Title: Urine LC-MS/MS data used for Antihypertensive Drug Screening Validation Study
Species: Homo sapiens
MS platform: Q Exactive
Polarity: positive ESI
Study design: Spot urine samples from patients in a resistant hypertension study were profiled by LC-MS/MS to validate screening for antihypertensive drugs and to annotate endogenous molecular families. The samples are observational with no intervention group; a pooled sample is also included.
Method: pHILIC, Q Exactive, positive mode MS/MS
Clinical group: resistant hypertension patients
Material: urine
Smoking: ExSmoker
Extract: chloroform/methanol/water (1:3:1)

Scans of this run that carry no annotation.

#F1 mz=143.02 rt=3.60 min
55.0543=0.05 78.1110=0.05 87.8703=0.06 100.1116=0.05 101.0714=0.11 128.0617=1.00

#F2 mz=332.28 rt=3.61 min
53.0391=0.16 91.0543=0.03 105.0335=0.72 149.0592=1.00 244.1359=0.03

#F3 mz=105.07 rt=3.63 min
51.0232=0.05 53.0390=0.22 79.0539=0.39 103.0544=0.37 105.0703=1.00

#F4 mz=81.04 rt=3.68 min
53.9978=0.28 54.0340=1.00 55.0171=0.05

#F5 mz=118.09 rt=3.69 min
58.0652=1.00 59.0731=0.42 61.9070=0.08 63.9953=0.08 69.0836=0.08 83.0263=0.08

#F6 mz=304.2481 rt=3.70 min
53.0027=0.06 55.0547=0.15 69.0700=0.85 83.0859=0.03 111.1164=1.00 199.1684=0.14

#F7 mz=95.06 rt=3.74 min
53.9978=1.00 54.0344=0.70 67.0289=0.03 67.0544=0.04 95.0602=0.21

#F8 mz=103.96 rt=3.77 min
58.0657=1.00 60.0810=0.92 61.0402=0.10 70.9511=0.08 95.9908=0.10

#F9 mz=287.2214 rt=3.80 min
53.0027=0.04 55.0543=0.15 69.0700=1.00 83.0852=0.06 94.0650=0.05 105.0693=0.04 111.1165=0.92 128.1071=0.06

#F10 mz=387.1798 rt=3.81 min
53.0390=0.08 69.0336=0.06 79.0539=0.11 91.0544=0.11 93.0700=0.09 103.0546=0.08 105.0702=1.00 119.0498=0.10 121.0646=0.11

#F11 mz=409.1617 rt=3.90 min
53.9699=0.02 141.0704=0.03 153.0687=0.04 154.0778=0.03 170.0739=0.14 185.0958=0.36 212.1958=0.03 409.1650=1.00

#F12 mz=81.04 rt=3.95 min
53.9978=0.35 54.0343=1.00

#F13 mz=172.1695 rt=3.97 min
53.0023=0.01 57.0703=0.08 59.9575=0.01 60.0445=0.22 62.9289=0.01 74.0964=0.03 116.1069=0.17 130.1588=0.18 172.1693=1.00

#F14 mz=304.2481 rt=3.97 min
53.0025=0.06 55.0544=0.12 69.0701=0.82 71.0492=0.03 83.0850=0.05 111.1165=1.00 199.1685=0.13

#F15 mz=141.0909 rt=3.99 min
55.0547=0.07 59.0490=0.03 67.0546=0.47 85.0755=0.07 95.0601=0.05 95.0857=1.00 112.0871=0.17 123.0807=0.44 141.0910=0.14

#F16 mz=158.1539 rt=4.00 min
53.0023=0.02 57.0702=0.17 102.0911=0.33 124.9341=0.02 158.1531=1.00

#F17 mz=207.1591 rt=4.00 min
53.0023=0.05 55.0547=0.04 57.0701=0.06 59.0495=0.22 73.0645=1.00 89.0597=0.16 131.1060=0.06 165.1131=0.04

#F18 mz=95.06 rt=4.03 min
53.9978=1.00 54.0343=0.67 95.0602=0.26

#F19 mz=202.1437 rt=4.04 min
55.0543=0.12 102.0910=0.06 114.1282=1.00 156.1390=0.20 160.1334=0.20 187.1817=0.03

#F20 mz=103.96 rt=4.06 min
53.8981=0.07 58.0656=0.97 60.0811=1.00 86.0605=0.13

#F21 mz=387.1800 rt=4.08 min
53.0391=0.08 65.0388=0.03 69.0336=0.05 79.0539=0.11 91.0544=0.14 93.0701=0.10 103.0546=0.07 105.0702=1.00 119.0485=0.14 121.0647=0.11

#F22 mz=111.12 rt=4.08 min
53.0023=0.09 55.0543=0.31 69.0701=1.00 83.0600=0.07

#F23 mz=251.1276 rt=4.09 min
53.0027=0.04 53.0389=0.05 55.0179=0.08 57.0337=0.06 59.0495=0.58 65.0387=0.05 67.0544=0.07 79.0538=0.23 81.0337=0.05 81.0696=0.06 91.0545=0.43 93.0700=0.15 95.0496=0.13 98.9840=0.07 103.0546=0.04 105.0701=0.24 115.0543=0.04 117.0907=0.06 119.0498=0.15 121.0647=0.05 147.0804=1.00 148.0887=0.13 149.0955=0.04 151.0745=0.27 175.0747=0.04 191.1093=0.05 193.0866=0.39 205.1200=0.32

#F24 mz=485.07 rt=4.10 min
98.9840=1.00 116.9946=0.03 141.0179=0.03 174.9911=0.20 250.9991=0.11 256.2120=0.06 274.2234=0.05

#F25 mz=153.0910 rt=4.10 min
91.0544=0.09 93.0701=0.15 95.0487=0.12 111.0809=1.00 153.0902=0.11

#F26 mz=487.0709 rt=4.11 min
98.9839=1.00 174.9932=0.11 176.9877=0.09 252.9985=0.11 311.0398=0.03

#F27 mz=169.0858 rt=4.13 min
69.0335=0.39 79.0545=0.15 81.0696=0.20 83.0492=0.03 85.0651=0.10 99.0802=0.14 109.0645=0.54 111.0442=1.00 123.0805=0.50 127.0749=0.66 151.0766=0.14 163.8485=0.03 169.0849=0.77

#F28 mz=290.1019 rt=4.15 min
81.0337=0.03 115.0541=1.00 118.8812=0.03 143.0484=0.23 150.0132=0.03 171.0457=0.05 201.0556=0.66 248.0908=0.04

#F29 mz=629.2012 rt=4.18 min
129.0697=0.04 141.0704=0.14 142.0770=0.04 152.0624=0.13 153.0704=0.17 154.0771=0.14 165.0708=0.08 169.0644=0.08 170.0719=0.27 185.0956=1.00 197.0976=0.03 208.0873=0.03 225.0921=0.12 307.0974=0.04 389.1226=0.47

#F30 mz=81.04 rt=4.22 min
53.9979=0.37 54.0343=1.00
